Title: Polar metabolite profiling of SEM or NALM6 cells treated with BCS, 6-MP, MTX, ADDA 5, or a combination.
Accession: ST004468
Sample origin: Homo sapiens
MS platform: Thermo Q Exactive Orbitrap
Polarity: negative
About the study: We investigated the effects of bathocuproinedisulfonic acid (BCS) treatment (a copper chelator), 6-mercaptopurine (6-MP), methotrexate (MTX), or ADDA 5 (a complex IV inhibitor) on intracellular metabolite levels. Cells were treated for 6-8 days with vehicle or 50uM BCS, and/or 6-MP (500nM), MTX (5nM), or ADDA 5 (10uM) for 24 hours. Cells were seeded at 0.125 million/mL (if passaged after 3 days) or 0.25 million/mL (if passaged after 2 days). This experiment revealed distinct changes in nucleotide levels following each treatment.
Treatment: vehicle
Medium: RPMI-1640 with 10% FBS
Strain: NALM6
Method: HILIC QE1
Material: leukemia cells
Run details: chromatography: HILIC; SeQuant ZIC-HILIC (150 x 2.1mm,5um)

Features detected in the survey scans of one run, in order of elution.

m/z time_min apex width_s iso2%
306.986 10.31 4.3e6 6 7
351.038 10.31 3.1e6 6 -
407.028 10.31 2.9e6 8 -
379.033 10.31 2.1e6 8 5
426.955 10.31 2.1e6 8 -
302.052 10.31 1.7e6 8 -
392.016 10.31 1.5e6 8 -
279.053 10.31 1.5e6 6 -
415.037 10.31 1.3e6 4 -
228.997 10.31 1.1e6 9 -
350.042 10.31 7.8e5 6 -
406.032 10.31 7.1e5 8 -
378.037 10.31 5.7e5 8 -
382.966 10.31 5.2e5 5 -
338.074 10.31 4.9e5 10 -
310.989 10.31 4.8e5 8 -
239.004 10.31 4.6e5 6 -
350.976 10.31 4.3e5 9 -
279.450 10.31 4.3e5 6 -
306.052 10.31 4.0e5 6 -
505.989 10.47 4.4e6 3 -
88.988 10.47 2.3e6 18 -
351.038 10.47 1.6e6 5 -
257.982 10.47 1.6e6 5 25
88.004 10.47 1.4e6 11 -
426.022 10.47 1.2e6 3 -
126.020 10.47 1.2e6 18 -
379.033 10.47 1.1e6 5 -
142.999 10.47 1.1e6 11 -
437.019 10.47 1.1e6 3 -
129.031 10.47 1.0e6 11 -
228.997 10.47 9.8e5 4 -
366.971 10.47 9.6e5 4 9
255.233 10.47 9.3e5 4 -
201.052 10.47 8.9e5 7 -
155.993 10.47 8.9e5 20 -
341.073 10.47 8.4e5 4 -
135.035 10.47 8.1e5 16 -
279.053 10.47 7.5e5 4 -
103.004 10.47 6.9e5 10 -
170.010 10.47 6.8e5 18 -
135.025 10.47 6.8e5 13 -
173.009 10.47 6.7e5 20 -
157.012 10.47 6.6e5 13 -
364.991 10.47 6.0e5 3 -
100.041 10.47 5.9e5 15 -
307.048 10.47 5.7e5 5 -
74.025 10.47 5.7e5 11 -
263.476 10.47 5.6e5 3 -
152.989 10.47 5.4e5 16 -
85.004 10.47 5.4e5 10 -
176.028 10.47 5.3e5 13 -
146.046 10.47 5.3e5 11 -
144.030 10.47 5.0e5 16 -
549.970 10.47 4.6e5 3 -
130.023 10.47 4.6e5 15 -
527.958 10.47 4.6e5 3 -
153.031 10.47 4.4e5 16 -
283.265 10.47 4.4e5 3 -
307.990 10.47 4.4e5 4 -
200.998 10.47 4.3e5 18 -
135.037 10.47 4.3e5 7 -
142.015 10.47 4.2e5 13 -
212.075 10.47 4.1e5 16 -
112.988 10.47 4.1e5 11 -
350.042 10.47 4.0e5 3 -
350.976 10.47 4.0e5 5 -
266.980 10.47 3.9e5 3 -
83.025 10.47 3.9e5 11 -
138.986 10.47 3.8e5 18 -
127.999 10.55 3.3e6 18 -
101.024 10.55 2.4e6 15 -
206.031 10.55 2.3e6 10 -
188.020 10.55 1.6e6 15 -
80.965 10.55 1.4e6 11 -
191.020 10.55 1.3e6 20 -
134.046 10.55 1.0e6 11 -
166.015 10.55 8.6e5 11 -
85.030 10.55 6.9e5 15 -
154.975 10.55 6.3e5 10 -
86.025 10.55 6.0e5 11 -
161.009 10.55 5.7e5 20 -
135.026 10.55 4.9e5 7 -
237.025 10.55 4.6e5 7 -
83.014 10.55 4.3e5 15 -
148.033 10.55 4.0e5 15 -
334.011 10.58 6.5e6 4 42
404.028 10.58 4.5e6 4 16
246.991 10.58 4.0e6 3 -
306.986 10.58 3.7e6 4 9
422.039 10.58 3.5e6 4 -
407.028 10.58 2.4e6 4 6
263.022 10.58 2.2e6 3 -
334.023 10.58 1.3e6 4 -
155.000 10.58 1.2e6 13 -
319.012 10.58 1.2e6 3 -
403.032 10.58 1.1e6 4 -
149.009 10.58 1.1e6 10 -
261.949 10.58 1.1e6 4 -
316.012 10.58 1.1e6 4 28
421.043 10.58 1.0e6 4 -
245.994 10.58 8.3e5 4 -
279.053 10.58 8.1e5 4 -
291.017 10.58 7.2e5 3 -
184.986 10.58 6.8e5 11 -
365.017 10.58 6.7e5 4 -
262.026 10.58 5.8e5 3 -
185.009 10.58 5.8e5 16 -
172.958 10.58 4.8e5 16 -
368.977 10.58 4.3e5 3 -
426.938 10.58 4.3e5 3 -
350.042 10.58 4.3e5 3 -
239.004 10.58 4.2e5 3 -
391.033 10.58 4.1e5 3 -
219.032 10.58 3.9e5 5 -
127.004 10.80 4.6e6 5 -
424.043 10.80 4.3e6 4 -
127.999 10.80 3.5e6 7 -
337.023 10.80 1.9e6 5 -
505.989 10.80 1.8e6 5 -
257.982 10.80 1.8e6 7 -
422.027 10.80 1.7e6 4 -
163.025 10.80 1.7e6 7 -
409.044 10.80 1.2e6 5 -
383.017 10.80 1.1e6 5 10
422.040 10.80 9.3e5 4 -
357.970 10.80 7.8e5 5 -
404.028 10.80 7.2e5 4 -
409.100 10.80 6.4e5 5 -
381.049 10.80 5.9e5 5 -
237.026 10.80 5.1e5 5 -
439.035 10.80 5.1e5 5 21
379.033 10.80 4.8e5 4 -
259.985 10.80 4.6e5 5 -
351.038 10.80 4.3e5 5 -
293.176 10.80 3.9e5 6 -
229.977 10.80 3.9e5 5 -
426.058 10.82 3.5e6 5 -
306.986 10.82 3.3e6 5 8
517.998 10.82 2.5e6 5 8
335.017 10.82 1.1e6 5 -
288.976 10.82 5.7e5 5 -
364.992 10.82 5.0e5 7 -
312.008 10.82 4.4e5 5 -
363.069 10.82 4.2e5 5 -
304.996 10.83 6.1e6 3 -
578.960 10.83 4.9e6 4 12
105.019 10.83 4.7e6 13 -
106.996 10.83 3.6e6 7 -
182.010 10.83 2.7e6 15 -
138.020 10.83 2.6e6 8 -
169.992 10.83 2.2e6 10 -
101.025 10.83 2.2e6 15 -
406.044 10.83 2.1e6 5 19
123.999 10.83 2.0e6 7 -
362.085 10.83 2.0e6 4 4
213.982 10.83 1.9e6 20 -
313.005 10.83 1.8e6 5 -
308.015 10.83 1.7e6 3 -
99.009 10.83 1.7e6 13 -
110.025 10.83 1.7e6 15 -
263.022 10.83 1.6e6 3 -
115.004 10.83 1.6e6 11 -
424.055 10.83 1.5e6 6 -
304.000 10.83 1.5e6 3 -
117.019 10.83 1.2e6 7 -
136.040 10.83 1.2e6 13 -
126.020 10.83 1.1e6 7 -
267.036 10.83 1.1e6 5 -
366.971 10.83 1.1e6 5 -
546.988 10.83 9.9e5 4 2
199.983 10.83 9.3e5 10 16
134.048 10.83 8.7e5 8 -
336.058 10.83 8.6e5 7 -
122.025 10.83 8.3e5 8 -
235.027 10.83 8.2e5 4 -
242.031 10.83 7.8e5 7 -
441.051 10.83 7.8e5 4 -
170.010 10.83 7.6e5 8 -
109.041 10.83 7.3e5 13 -
179.056 10.83 7.3e5 15 -
166.015 10.83 6.9e5 13 -
142.999 10.83 6.4e5 11 -
173.009 10.83 6.1e5 15 -
85.004 10.83 6.0e5 11 -
405.048 10.83 5.4e5 5 -
152.989 10.83 5.3e5 10 -
379.966 10.83 5.2e5 5 -
98.025 10.83 5.2e5 11 -
200.998 10.83 4.9e5 7 -
340.982 10.83 4.6e5 3 -
138.986 10.83 4.5e5 7 -
153.031 10.83 4.5e5 8 -
278.016 10.83 4.4e5 4 -
168.013 10.83 4.4e5 8 -
443.014 10.83 4.3e5 4 -
191.037 10.83 4.2e5 11 -
382.966 10.83 4.2e5 4 -
152.035 10.83 4.1e5 8 -
185.987 10.83 4.0e5 8 -
423.058 10.83 3.9e5 7 -
338.967 10.83 3.9e5 4 -
103.004 10.85 9.2e5 10 -
255.233 10.85 7.4e5 8 -
89.991 10.93 2.7e6 8 -
133.014 10.93 2.3e6 23 -
80.965 10.93 1.3e6 7 -
89.024 10.93 1.3e6 7 -
90.992 10.93 1.1e6 8 -
296.026 10.93 1.0e6 4 -
110.970 10.93 8.7e5 16 -
200.965 10.93 6.7e5 10 -
204.980 10.93 5.2e5 10 -
74.025 10.93 5.2e5 11 -
76.970 10.93 5.0e5 8 -
206.031 10.93 4.6e5 7 -
112.988 10.93 4.1e5 7 -
83.025 10.93 4.0e5 11 -
306.016 10.96 5.9e6 3 -
578.960 10.96 3.2e6 3 15
263.022 10.96 2.0e6 3 -
289.001 10.96 1.5e6 3 -
233.011 10.96 1.3e6 3 -
322.972 10.96 1.3e6 3 -
245.011 10.96 1.2e6 4 -
221.939 10.96 1.1e6 3 -
132.995 10.96 8.7e5 11 -
226.932 10.96 8.6e5 4 -
169.014 10.96 8.2e5 21 -
278.016 10.96 7.9e5 15 -
546.988 10.96 7.4e5 3 -
304.012 10.96 6.8e5 3 -
335.063 10.96 6.7e5 11 -
286.002 10.96 6.4e5 4 -
335.017 10.96 6.4e5 11 15
409.044 10.96 6.2e5 3 -
320.991 10.96 6.2e5 3 -
155.000 10.96 6.2e5 13 -
340.982 10.96 6.1e5 3 -
149.954 10.96 5.7e5 7 -
210.973 10.96 5.5e5 15 -
202.942 10.96 5.3e5 16 -
273.007 10.96 4.1e5 3 -
288.005 10.96 4.0e5 3 -
235.010 11.10 1.5e6 5 -
116.983 11.10 1.2e6 8 -
166.975 11.10 7.1e5 7 -
73.017 11.15 6.7e5 5 -
175.025 11.21 3.9e6 7 -
105.019 11.21 1.8e6 7 -
235.010 11.21 1.6e6 5 -
306.986 11.21 1.4e6 5 -
96.960 11.21 1.0e6 11 -
425.039 11.21 4.1e5 3 -
235.010 11.29 6.6e5 6 -
220.940 11.29 4.3e5 3 -
216.015 11.32 3.7e6 15 -
186.005 11.32 5.7e5 20 -
482.962 11.37 3.8e6 7 2
402.996 11.37 8.1e5 5 -
255.233 11.37 5.3e5 5 -
88.988 11.45 6.2e6 11 -
94.981 11.45 5.8e6 8 -
106.996 11.45 5.6e6 7 -
207.015 11.45 3.6e6 8 -
111.009 11.45 3.3e6 7 -
123.999 11.45 3.0e6 7 -
145.014 11.45 3.0e6 15 -
482.962 11.45 2.8e6 3 -
163.025 11.45 2.7e6 7 -
123.009 11.45 2.6e6 7 -
101.025 11.45 1.9e6 7 -
124.017 11.45 1.8e6 15 -
306.986 11.45 1.7e6 3 11
116.983 11.45 1.6e6 8 -
125.025 11.45 1.6e6 15 -
173.009 11.45 1.5e6 7 -
110.025 11.45 1.2e6 7 -
335.017 11.45 1.0e6 4 9
270.992 11.45 9.7e5 3 6
117.019 11.45 8.1e5 7 -
80.965 11.45 8.0e5 7 -
89.025 11.45 8.0e5 8 -
96.970 11.45 6.9e5 8 -
257.982 11.45 6.9e5 3 27
127.999 11.45 6.6e5 10 -
166.015 11.45 6.6e5 7 -
338.989 11.45 6.2e5 4 -
85.030 11.45 5.5e5 7 -
110.991 11.45 4.3e5 7 -
161.009 11.45 3.9e5 7 -
582.981 11.45 3.9e5 4 9
105.019 11.48 1.8e6 7 -
115.004 11.54 1.4e6 10 -
174.017 11.54 9.1e5 7 -
180.028 11.54 4.2e5 7 -
366.971 11.56 4.8e5 5 -
255.233 11.56 4.5e5 3 -
338.989 11.56 4.4e5 8 -
116.983 11.59 3.8e6 5 -
207.015 11.59 2.8e6 7 -
216.015 11.59 2.6e6 7 -
163.025 11.59 1.7e6 7 -
173.009 11.59 1.6e6 7 -
199.008 11.59 1.3e6 8 -
209.030 11.59 7.9e5 5 -
125.025 11.59 5.7e5 8 -
124.017 11.62 6.2e5 15 -
306.986 11.65 1.7e6 5 -
481.978 11.65 1.0e6 7 -
108.992 11.65 8.4e5 5 -
270.992 11.65 7.3e5 7 3
335.017 11.65 7.1e5 7 -
458.903 11.65 6.6e5 5 -
257.982 11.65 4.9e5 3 -
335.063 11.65 4.8e5 7 -
245.972 11.73 7.2e5 3 -
306.986 11.75 5.6e6 3 5
128.035 11.75 4.1e6 25 -
136.994 11.75 4.1e6 5 -
458.903 11.75 3.5e6 4 47
125.007 11.75 3.4e6 5 -
169.992 11.75 3.4e6 7 -
139.994 11.75 2.9e6 5 -
138.986 11.75 2.5e6 5 -
127.004 11.75 2.4e6 7 -
135.986 11.75 2.3e6 5 -
165.040 11.75 2.1e6 7 -
335.017 11.75 1.9e6 3 9
481.978 11.75 1.9e6 3 -
122.991 11.75 1.8e6 7 -
257.982 11.75 1.7e6 3 -
335.063 11.75 1.5e6 4 -
364.991 11.75 1.5e6 3 11
270.992 11.75 1.4e6 4 -
337.042 11.75 1.3e6 4 -
319.031 11.75 1.2e6 4 -
123.009 11.75 1.1e6 7 -
382.966 11.75 1.1e6 4 -
482.962 11.75 1.1e6 4 -
172.025 11.75 1.1e6 7 -
151.994 11.75 1.1e6 5 -
168.984 11.75 9.7e5 7 -
381.049 11.75 9.4e5 4 14
122.025 11.75 9.4e5 7 -
400.976 11.75 9.3e5 4 -
229.977 11.75 9.0e5 3 -
172.958 11.75 8.9e5 5 -
198.986 11.75 8.6e5 7 -
548.993 11.75 8.5e5 4 1
185.987 11.75 7.9e5 5 -
366.971 11.75 7.3e5 3 17
363.038 11.75 6.9e5 5 -
449.058 11.75 6.6e5 4 -
390.068 11.75 6.2e5 4 -
108.004 11.75 6.0e5 5 -
214.985 11.75 5.9e5 5 -
338.989 11.75 5.9e5 4 -
255.233 11.75 5.6e5 3 -
410.961 11.75 5.6e5 4 -
134.047 11.75 5.5e5 13 -
170.010 11.75 5.4e5 5 -
293.176 11.75 5.4e5 3 -
161.036 11.75 5.3e5 5 -
461.059 11.75 5.2e5 4 -
259.985 11.75 5.1e5 4 -
474.898 11.75 5.0e5 5 -
421.064 11.75 5.0e5 4 -
313.005 11.75 4.9e5 4 -
517.998 11.75 4.8e5 4 15
248.974 11.75 4.5e5 5 -
322.980 11.75 4.4e5 3 -
154.947 11.75 4.1e5 5 -
339.058 11.75 4.1e5 4 -
418.963 11.75 3.9e5 5 -
276.988 11.75 3.9e5 4 -
229.959 11.75 3.9e5 4 -
103.004 11.81 4.8e5 7 -
306.986 11.84 2.5e6 5 8
458.903 11.84 8.8e5 8 -
115.004 11.84 7.4e5 10 -
364.991 11.84 6.6e5 5 -
423.023 11.84 4.5e5 7 -
460.901 11.84 4.3e5 8 -
319.031 11.84 4.3e5 10 -
335.063 11.84 3.9e5 10 -
229.977 11.84 3.9e5 10 -
135.030 11.86 4.4e6 8 -
191.020 11.86 2.5e6 7 -
110.991 11.86 1.5e6 7 -
257.982 11.86 1.4e6 4 21
304.996 11.86 9.0e5 5 -
152.989 11.86 5.6e5 7 -
94.981 11.89 3.3e6 5 -
335.017 11.92 8.0e5 10 -
304.996 11.92 5.3e5 4 -
147.030 12.03 2.4e6 7 -
129.020 12.03 1.7e6 8 -
115.004 12.03 1.2e6 7 -
99.009 12.03 6.6e5 7 -
